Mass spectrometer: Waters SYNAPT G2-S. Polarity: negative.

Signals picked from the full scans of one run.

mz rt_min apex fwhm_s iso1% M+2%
132.868 0.70 6.3e3 26 - -
154.062 0.70 5.6e3 26 6 -
379.007 0.70 3.7e3 12 - -
136.863 0.70 2.6e3 34 - -
346.056 0.70 2.5e3 26 21 -
171.007 0.70 2.2e3 15 - -
540.056 0.70 2.2e3 12 - -
407.188 0.70 1.5e3 18 - -
242.176 0.70 1.1e3 20 - -
307.082 0.70 1.1e3 26 - -
664.118 0.70 9.8e2 15 - -
723.503 0.70 9.1e2 26 - -
96.970 0.70 9.1e2 26 - -
323.028 0.70 8.4e2 18 - -
949.673 0.70 7.8e2 23 63 -
274.105 0.70 7.6e2 12 - -
487.306 0.70 6.0e2 58 - -
345.143 0.70 5.2e2 12 - -
78.959 0.70 5.1e2 18 - -
573.116 0.70 4.8e2 26 - -
713.475 0.75 3.0e3 32 48 35
939.644 0.75 3.0e3 21 51 47
1063.652 0.75 8.6e2 15 64 24
1064.648 0.75 8.2e2 12 26 -
262.075 0.75 4.8e2 177 - -
261.979 0.75 4.3e2 12 - -
297.153 0.81 5.7e3 12 17 -
579.028 0.81 1.2e3 44 - -
277.073 0.81 1.2e3 24 - -
267.144 0.81 6.1e2 29 - -
333.134 0.81 4.4e2 12 - -
239.039 0.81 4.4e2 23 - -
311.170 0.91 2.4e4 14 16 5
421.227 0.91 4.3e3 14 - -
353.202 0.91 1.7e3 14 - -
277.181 0.91 9.2e2 17 - -
325.186 0.96 4.5e4 17 19 4
397.227 0.96 8.8e2 14 - -
441.254 0.96 7.9e2 14 - -
580.258 0.96 6.1e2 14 - -
